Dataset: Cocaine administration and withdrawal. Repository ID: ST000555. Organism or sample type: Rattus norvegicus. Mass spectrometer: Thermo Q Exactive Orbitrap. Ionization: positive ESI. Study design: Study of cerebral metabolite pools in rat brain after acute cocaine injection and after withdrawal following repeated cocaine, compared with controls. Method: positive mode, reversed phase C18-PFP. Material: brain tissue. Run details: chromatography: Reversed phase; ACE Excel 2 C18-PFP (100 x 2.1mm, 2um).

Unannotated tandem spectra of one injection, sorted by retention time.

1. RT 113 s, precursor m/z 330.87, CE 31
120.13: 5
166.11: 100

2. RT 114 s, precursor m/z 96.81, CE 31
68.37: 25
69.22: 100

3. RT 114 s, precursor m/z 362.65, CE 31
166.15: 6
200.20: 5
277.13: 5
305.64: 4
316.34: 6
333.41: 4
344.12: 100
345.20: 8
350.01: 4
354.00: 4

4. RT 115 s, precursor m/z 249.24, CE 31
81.11: 13
85.11: 24
95.10: 20
113.14: 25
122.13: 16
137.12: 100
138.23: 9
178.14: 43
221.22: 16
249.16: 25

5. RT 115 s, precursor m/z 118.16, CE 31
72.10: 100

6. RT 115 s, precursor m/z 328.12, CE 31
310.18: 100

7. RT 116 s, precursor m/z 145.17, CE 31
85.11: 100
86.19: 7
99.09: 2
103.10: 5
127.05: 46

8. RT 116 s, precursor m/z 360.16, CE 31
124.12: 3
180.07: 5
198.10: 100

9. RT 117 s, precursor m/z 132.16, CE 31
86.25: 100

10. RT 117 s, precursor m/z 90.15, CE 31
61.86: 60
72.06: 100
73.22: 7

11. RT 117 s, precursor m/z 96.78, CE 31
55.13: 28
68.19: 26
69.16: 91
78.33: 10
79.10: 100
81.98: 6

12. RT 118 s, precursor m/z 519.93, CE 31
154.15: 3
196.08: 100
357.98: 27

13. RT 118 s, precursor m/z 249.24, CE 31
81.09: 14
85.12: 23
95.14: 19
113.11: 25
122.11: 19
137.14: 100
138.20: 12
178.18: 40
221.21: 17
249.34: 24

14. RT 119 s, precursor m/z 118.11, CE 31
72.09: 100

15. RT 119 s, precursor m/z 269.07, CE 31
206.06: 14
223.09: 27
251.99: 100
253.05: 3

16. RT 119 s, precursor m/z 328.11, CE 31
310.16: 100

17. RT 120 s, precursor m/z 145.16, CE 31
85.12: 100
86.11: 6
103.16: 4
127.06: 39

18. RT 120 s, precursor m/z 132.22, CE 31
86.14: 100

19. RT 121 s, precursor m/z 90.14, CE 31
59.62: 3
61.41: 29
62.18: 42
72.09: 100
73.20: 8
90.01: 3

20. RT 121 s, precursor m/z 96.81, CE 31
55.07: 12
67.08: 2
68.19: 10
69.13: 88
79.15: 100
97.16: 8

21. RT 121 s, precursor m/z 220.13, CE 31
72.11: 2
90.08: 43
116.02: 4
174.17: 4
184.07: 27
202.10: 100
203.19: 3

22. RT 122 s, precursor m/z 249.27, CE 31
81.15: 13
85.07: 22
95.17: 16
113.06: 23
122.13: 14
137.12: 100
138.22: 10
178.17: 39
221.23: 17
249.21: 25

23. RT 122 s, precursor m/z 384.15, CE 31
252.11: 100
253.19: 6

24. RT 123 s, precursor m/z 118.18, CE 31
72.17: 100

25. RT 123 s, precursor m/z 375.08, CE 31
340.20: 69
356.40: 3
357.24: 24
358.04: 100

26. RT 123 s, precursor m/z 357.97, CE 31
196.07: 100
269.20: 9
272.12: 8
297.07: 6
298.37: 5
327.09: 4
339.42: 13
340.22: 24
341.30: 27
349.24: 5

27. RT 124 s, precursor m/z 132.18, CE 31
86.15: 100

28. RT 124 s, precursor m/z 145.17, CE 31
85.10: 100
86.11: 6
99.16: 2
103.09: 5
127.07: 44

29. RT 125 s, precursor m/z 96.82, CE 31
55.11: 10
67.02: 8
69.13: 100
79.21: 37

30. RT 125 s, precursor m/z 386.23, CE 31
152.16: 14
223.13: 100
224.20: 10
253.25: 3
301.07: 2
349.12: 5
367.11: 15
368.13: 5
369.38: 2

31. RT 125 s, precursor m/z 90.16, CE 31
61.21: 13
62.04: 59
72.03: 100
73.18: 5

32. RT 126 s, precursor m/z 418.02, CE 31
384.19: 3
400.08: 100
401.13: 3
405.29: 3

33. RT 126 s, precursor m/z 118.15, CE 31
72.15: 100

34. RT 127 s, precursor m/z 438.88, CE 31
135.08: 2
152.10: 29
153.18: 3
223.15: 100
224.10: 10
355.78: 5
360.80: 5

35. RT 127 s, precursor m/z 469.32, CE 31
157.25: 71
158.11: 6
185.08: 100
186.18: 6
256.01: 13
280.31: 6
451.27: 11
451.91: 9
454.02: 17
457.79: 6

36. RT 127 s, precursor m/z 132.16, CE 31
86.14: 100

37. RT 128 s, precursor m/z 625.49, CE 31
419.08: 13
503.51: 63
540.19: 17
563.98: 100
572.02: 25
601.56: 10
604.80: 10
607.33: 17
608.06: 21
609.89: 11

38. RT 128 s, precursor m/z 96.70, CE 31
55.18: 36
66.83: 7
68.21: 26
69.15: 100
79.19: 89

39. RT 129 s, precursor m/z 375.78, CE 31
156.33: 22
157.13: 100
185.02: 59
207.18: 25
234.98: 45
280.29: 15
330.82: 16
336.24: 24
358.11: 15
364.74: 22

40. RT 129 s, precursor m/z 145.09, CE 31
85.14: 100
86.12: 6
99.13: 2
103.13: 6
127.07: 44

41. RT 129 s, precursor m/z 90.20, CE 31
60.41: 5
61.32: 19
62.09: 47
72.12: 100
73.08: 14
90.21: 2

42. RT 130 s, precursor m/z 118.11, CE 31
72.11: 100

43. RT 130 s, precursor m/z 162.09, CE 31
87.21: 19
116.14: 22
117.12: 20
119.15: 27
130.08: 64
132.09: 33
134.17: 24
143.05: 65
144.07: 100
145.13: 80

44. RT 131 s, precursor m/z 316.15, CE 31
270.14: 100
271.13: 15

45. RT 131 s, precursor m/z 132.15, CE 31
86.14: 100

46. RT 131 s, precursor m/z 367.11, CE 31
229.14: 12
271.18: 4
331.16: 12
349.11: 100

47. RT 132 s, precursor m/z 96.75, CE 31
55.13: 37
67.13: 8
68.09: 39
69.16: 100
79.16: 100
96.38: 26

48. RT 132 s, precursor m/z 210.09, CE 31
191.20: 28
192.15: 100
193.12: 44

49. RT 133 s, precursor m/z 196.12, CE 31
137.07: 46
154.08: 100
164.01: 3
179.14: 6

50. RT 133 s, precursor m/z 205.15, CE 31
188.10: 100

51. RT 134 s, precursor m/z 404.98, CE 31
191.07: 10
192.18: 17
193.16: 9
209.17: 63
210.13: 100
211.21: 11
334.25: 3
387.25: 2

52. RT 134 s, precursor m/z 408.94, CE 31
188.14: 23
205.23: 100

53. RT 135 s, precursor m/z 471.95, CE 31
152.08: 25
153.18: 3
176.11: 2
194.13: 3
223.12: 100
224.21: 14
267.15: 5
454.19: 2
455.31: 3
460.11: 3

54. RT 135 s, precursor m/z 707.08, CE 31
223.12: 24
224.13: 3
587.01: 4
595.88: 100
596.52: 64
653.40: 2
689.19: 2
698.03: 3

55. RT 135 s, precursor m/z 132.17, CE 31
86.11: 100

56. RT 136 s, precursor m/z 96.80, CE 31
55.17: 35
68.12: 34
69.09: 22
79.21: 100
96.95: 10

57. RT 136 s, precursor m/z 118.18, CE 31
72.09: 100

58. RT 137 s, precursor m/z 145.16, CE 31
85.10: 100
86.09: 5
103.14: 4
127.02: 30

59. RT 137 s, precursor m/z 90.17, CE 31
61.11: 15
62.03: 56
72.07: 100
73.17: 14

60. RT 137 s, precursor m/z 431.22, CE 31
157.09: 5
203.12: 13
335.77: 8
344.83: 12
349.72: 10
358.72: 6
401.96: 6
413.26: 11
414.44: 23
419.22: 100

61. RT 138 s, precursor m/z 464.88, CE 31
161.19: 4
189.06: 11
317.30: 4
395.55: 7
400.38: 4
409.30: 5
438.17: 5
444.19: 100
446.48: 8
452.92: 30

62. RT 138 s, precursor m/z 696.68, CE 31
536.05: 31
545.01: 87
602.53: 29
622.10: 34
630.86: 41
631.57: 28
639.98: 44
674.52: 27
678.67: 28
687.64: 100

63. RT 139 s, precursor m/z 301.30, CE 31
145.11: 49
159.11: 18
160.16: 25
201.17: 63
202.21: 12
203.23: 22
220.20: 27
230.17: 12
244.20: 100
245.22: 22

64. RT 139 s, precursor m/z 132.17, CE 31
86.14: 100

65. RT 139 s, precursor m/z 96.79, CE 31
55.02: 22
66.97: 7
68.05: 10
69.17: 82
79.10: 100

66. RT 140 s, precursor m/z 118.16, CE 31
72.15: 100

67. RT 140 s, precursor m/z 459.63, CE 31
156.11: 57
368.10: 41
377.30: 11
412.35: 14
416.32: 19
427.28: 26
441.31: 8
443.31: 59
446.03: 28
450.66: 100

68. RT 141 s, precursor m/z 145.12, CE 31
85.10: 100
86.07: 6
103.09: 5
127.06: 43

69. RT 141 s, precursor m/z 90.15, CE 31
61.24: 26
62.09: 47
72.10: 100
73.15: 13
90.15: 2

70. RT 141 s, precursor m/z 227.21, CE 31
100.20: 6
117.22: 2
209.17: 100
210.19: 4

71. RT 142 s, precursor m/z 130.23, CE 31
57.12: 17
74.13: 100
75.21: 3
84.22: 3
102.00: 4
112.12: 5
130.15: 46

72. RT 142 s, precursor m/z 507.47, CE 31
225.21: 30
415.17: 14
446.27: 17
450.86: 18
464.69: 38
466.11: 8
484.50: 72
485.51: 9
489.78: 17
495.71: 100

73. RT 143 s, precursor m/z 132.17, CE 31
74.09: 4
75.18: 5
86.11: 100

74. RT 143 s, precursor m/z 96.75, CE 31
55.27: 83
68.09: 16
68.98: 100
79.47: 43

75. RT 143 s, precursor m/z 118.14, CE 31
72.11: 100

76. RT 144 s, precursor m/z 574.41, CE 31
223.10: 100
224.25: 14
463.40: 7
516.37: 13
522.25: 15
541.37: 8
555.41: 6
556.24: 7
562.28: 27
563.12: 8

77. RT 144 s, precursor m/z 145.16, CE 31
85.12: 100
86.10: 6
103.17: 5
127.06: 45

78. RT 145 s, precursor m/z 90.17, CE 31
61.00: 15
61.89: 57
72.05: 100
73.13: 7

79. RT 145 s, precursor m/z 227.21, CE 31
100.16: 6
117.22: 2
209.19: 100
210.18: 4

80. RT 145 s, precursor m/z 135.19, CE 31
89.14: 100
107.04: 3

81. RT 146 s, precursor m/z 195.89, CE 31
89.05: 2
133.14: 3
137.08: 4
138.16: 3
151.17: 2
154.10: 8
164.01: 100
177.07: 6
178.10: 8
179.02: 3

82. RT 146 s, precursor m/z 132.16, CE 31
86.12: 100

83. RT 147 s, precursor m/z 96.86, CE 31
55.23: 83
68.06: 23
69.16: 82
78.26: 4
79.17: 100

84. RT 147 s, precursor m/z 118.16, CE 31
72.11: 100

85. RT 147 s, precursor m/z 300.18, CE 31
283.20: 100

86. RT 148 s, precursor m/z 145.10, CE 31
85.15: 100
86.11: 4
103.08: 3
127.07: 24

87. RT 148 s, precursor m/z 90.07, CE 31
60.75: 9
61.95: 54
72.08: 100
73.08: 9

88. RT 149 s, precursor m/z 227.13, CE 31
100.14: 6
117.23: 2
209.18: 100

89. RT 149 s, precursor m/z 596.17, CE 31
403.76: 7
452.41: 19
460.61: 100
488.00: 50
488.93: 5
492.99: 15
501.94: 90
502.92: 10
525.97: 30
583.08: 6

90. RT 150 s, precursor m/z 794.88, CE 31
661.28: 17
681.41: 35
690.16: 100
691.20: 19
717.14: 50
717.96: 24
723.11: 54
732.68: 20
782.05: 30
782.73: 29

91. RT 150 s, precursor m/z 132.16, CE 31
86.13: 100

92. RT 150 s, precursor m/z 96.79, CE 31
55.08: 38
67.05: 7
68.43: 19
69.20: 100
79.04: 43
97.00: 14

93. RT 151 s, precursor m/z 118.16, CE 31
72.23: 100

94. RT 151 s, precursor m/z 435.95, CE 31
157.17: 5
203.04: 14
342.94: 16
351.97: 10
356.87: 14
365.75: 6
409.06: 5
418.13: 9
421.32: 17
423.84: 100

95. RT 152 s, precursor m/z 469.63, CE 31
161.13: 5
189.13: 12
286.11: 4
398.54: 5
402.42: 7
416.43: 4
442.73: 3
446.42: 6
448.90: 100
457.61: 33

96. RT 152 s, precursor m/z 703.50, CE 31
542.86: 19
551.92: 61
552.76: 21
609.61: 36
629.06: 28
638.01: 57
646.91: 25
647.58: 20
685.61: 46
694.81: 100

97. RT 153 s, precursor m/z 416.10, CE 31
340.13: 2
343.10: 5
399.04: 100

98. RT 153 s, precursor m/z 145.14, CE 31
85.11: 100
86.08: 6
103.18: 4
127.01: 43

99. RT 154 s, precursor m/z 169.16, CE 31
151.09: 100
152.20: 2

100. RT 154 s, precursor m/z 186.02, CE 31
110.09: 100
111.07: 14
138.93: 3
157.09: 3
167.08: 33
168.10: 9
169.09: 8
170.09: 2

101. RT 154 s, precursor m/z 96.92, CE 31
67.19: 18
69.24: 100
79.14: 52
82.07: 42

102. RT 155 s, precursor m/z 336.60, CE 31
278.17: 24
290.23: 18
291.21: 23
294.31: 13
295.18: 100
308.12: 9
309.14: 14
317.53: 10
318.47: 19
319.19: 26

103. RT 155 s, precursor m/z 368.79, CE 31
185.09: 100
302.42: 27
323.44: 38
327.40: 37
338.25: 56
339.10: 78
340.06: 28
341.13: 46
342.78: 33
350.01: 38

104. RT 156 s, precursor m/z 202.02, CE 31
129.01: 13
142.44: 20
143.24: 97
144.22: 14
156.05: 15
159.11: 100
160.15: 24
183.08: 31
184.05: 63
185.16: 35

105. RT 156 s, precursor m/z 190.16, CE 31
144.05: 7
172.02: 100
173.01: 9
190.05: 23

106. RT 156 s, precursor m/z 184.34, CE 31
109.18: 9
110.11: 100
156.97: 2
166.26: 3
167.09: 30

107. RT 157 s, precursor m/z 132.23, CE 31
86.24: 100

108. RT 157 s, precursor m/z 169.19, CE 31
150.13: 19
151.11: 100
152.11: 2

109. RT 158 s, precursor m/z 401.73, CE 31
331.32: 49
342.55: 75
356.05: 50
358.34: 100
360.08: 58
372.23: 62
382.62: 54
383.37: 71
384.30: 86
385.11: 82

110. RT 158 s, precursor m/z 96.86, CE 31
55.10: 27
67.38: 16
68.37: 27
69.14: 61
79.15: 100
82.08: 12
97.24: 5

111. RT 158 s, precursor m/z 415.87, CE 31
327.10: 7
338.16: 8
355.00: 17
356.02: 100
370.59: 8
384.93: 9
386.59: 7
397.09: 42
398.16: 40
399.06: 24

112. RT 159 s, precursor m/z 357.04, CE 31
340.13: 100

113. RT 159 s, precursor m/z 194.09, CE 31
152.12: 100

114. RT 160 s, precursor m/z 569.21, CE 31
223.14: 100
224.20: 9
447.33: 9
510.84: 18
511.69: 4
517.03: 9
535.83: 13
546.18: 4
556.69: 12
557.60: 7

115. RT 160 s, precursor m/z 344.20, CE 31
327.18: 100

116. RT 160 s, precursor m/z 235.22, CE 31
86.17: 100
87.12: 4

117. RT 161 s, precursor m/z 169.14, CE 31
150.12: 37
151.12: 100
152.12: 4

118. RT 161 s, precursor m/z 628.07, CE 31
201.18: 45
229.10: 24
357.19: 22
430.04: 29
556.47: 100
578.73: 24
582.25: 64
613.87: 29
618.58: 88
619.30: 49
